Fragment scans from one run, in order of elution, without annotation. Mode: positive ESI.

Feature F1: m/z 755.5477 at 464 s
184.0739;182
185.0806;15
377.2664;156
378.2695;34
401.1862;11
401.2682;1000
402.2005;13
402.2710;236
403.2752;30

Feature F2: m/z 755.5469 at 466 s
184.0735;243
287.2310;16
377.2670;97
378.2668;36
401.2666;1000
402.2705;252
403.2720;28

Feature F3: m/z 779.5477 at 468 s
98.9853;11
184.0754;427
185.0778;35
201.1270;13
276.1779;10
357.2459;16
377.2714;19
401.1740;21
401.2698;1000
402.2718;221
403.2731;43
425.2810;18
427.2824;32
428.2767;16

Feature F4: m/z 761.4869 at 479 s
184.0027;32
184.0746;1000
185.0782;70
284.0197;29
377.2664;120
378.2641;41
403.2856;51
404.2870;66
430.0214;31
618.4302;38
664.4205;61
717.4730;36
758.5630;42
761.4891;631

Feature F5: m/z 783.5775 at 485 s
86.0988;13
184.0741;1000
185.0767;40
402.2934;19
403.2840;469
404.2887;122

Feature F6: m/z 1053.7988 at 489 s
175.1248;52
238.0811;47
268.1667;49
281.2371;53
311.1951;76
403.2796;51
621.3976;48
666.4872;133
667.4934;68
725.5571;1000
726.4408;59
726.5579;461
727.5598;77
727.6243;51

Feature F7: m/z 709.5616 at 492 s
178.0622;11
184.0738;55
185.0735;19
336.2693;11
343.1961;12
349.2108;18
351.2528;17
353.2668;1000
354.2714;161
355.2722;21
377.2680;68
379.2827;792
380.2867;218
381.2871;35

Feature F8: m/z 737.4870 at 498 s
86.0987;33
120.0810;34
184.0735;375
262.1334;21
313.2755;30
377.2693;39
379.2805;1000
380.2838;320
381.2928;73
432.2578;30
480.2836;22
595.4349;35
599.5023;31
737.4799;358

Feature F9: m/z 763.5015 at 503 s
86.0980;50
102.0594;38
177.1184;35
183.9998;37
184.0747;1000
185.0761;63
339.3002;51
341.2953;34
404.2717;38
479.1442;42
623.4919;34
625.5262;66
746.5050;35
761.6017;35

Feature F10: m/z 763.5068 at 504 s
111.0814;34
133.1033;34
173.1415;31
182.0782;62
184.0719;1000
185.0754;162
265.2448;30
436.2779;35
576.5379;43
625.5221;36
760.5885;30
763.4966;136

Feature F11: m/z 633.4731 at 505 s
97.0979;61
147.1180;55
149.1366;58
179.0685;54
196.0705;50
251.2002;57
257.1555;57
306.7287;56
335.2227;83
395.1509;75
472.7907;52
497.2838;49
633.4750;1000

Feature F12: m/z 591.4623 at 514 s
129.0155;40
157.0277;44
213.1646;42
230.9332;40
293.2126;320
294.2114;58
320.1156;39
321.2433;385
322.2450;49
335.2488;39
591.4587;1000

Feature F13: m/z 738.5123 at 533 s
90.0565;39
120.9664;56
121.1000;62
149.1337;61
164.0091;62
173.1018;41
177.1803;43
184.0784;229
185.0794;43
313.2729;42
381.2979;1000
382.3028;169
598.4949;48
601.5222;100

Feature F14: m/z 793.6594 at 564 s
101.0657;55
109.1035;56
115.1091;57
147.1007;94
184.0734;574
313.8978;68
339.3090;62
367.3235;143
393.2794;57
395.9345;59
449.3268;1000
450.3352;210
451.3307;65
623.4999;57

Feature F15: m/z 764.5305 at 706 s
101.0726;1000
157.1218;215
175.1344;72
186.1264;120
233.1741;119
244.1629;76
273.2056;85
389.2582;89
409.2688;71
496.3412;91
563.3640;77
621.4239;159
639.5007;467
640.5152;105

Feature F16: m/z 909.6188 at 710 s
90.9794;40
124.0881;539
125.0901;30
158.9650;83
206.1364;36
226.9533;168
247.1238;48
247.1674;1000
248.1698;82
249.1560;42
294.9430;42
639.4979;38
685.4344;48
686.4435;23

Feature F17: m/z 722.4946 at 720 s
158.9585;55
175.0366;56
246.9963;76
350.2312;55
407.1631;60
586.5197;1000
587.5073;301
588.5316;173
684.9992;56

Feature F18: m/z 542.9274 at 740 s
90.9750;82
132.9886;82
134.0187;134
135.0038;1000
158.9645;72
162.0514;103
175.0334;93
176.0629;75
256.2673;57
270.9773;292
282.2771;51
284.2805;58
300.2950;102
540.5359;68

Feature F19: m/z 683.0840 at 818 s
86.0975;82
110.0669;65
129.1024;105
147.0713;57
184.1453;53
185.0877;90
213.1208;55
226.1260;56
265.1183;77
266.8919;55
316.1446;59
331.1284;53
622.0341;1000
623.0266;169

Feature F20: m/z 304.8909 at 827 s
84.0818;138
110.0730;174
177.8641;137
180.8890;302
193.8541;175
197.8898;542
198.9006;388
212.8822;158
213.8865;260
214.8894;136
215.9018;1000
225.8912;245
226.8946;677
253.8806;357

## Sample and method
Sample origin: Mus musculus
Mass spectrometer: maXis
Study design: Antibiotic-treated mice were gavaged with individual bile acids (glycocholic, taurocholic, tyrosocholic, or a phenylalanocholic/leucocholic/tyrosocholic mix) or vehicle. Tissues and blood from many body sites were profiled by LC-MS to map bile acid distribution.
Background: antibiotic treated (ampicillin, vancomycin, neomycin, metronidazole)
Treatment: gavage of Tyrosocholic acid
Material: ileum
Health: healthy
Method: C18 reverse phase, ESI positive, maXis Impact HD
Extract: methanol-water (7:3)
Data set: Antibiotic Mice All Tissue
Keywords: Antibiotics, Bile Acids, Mice tissue
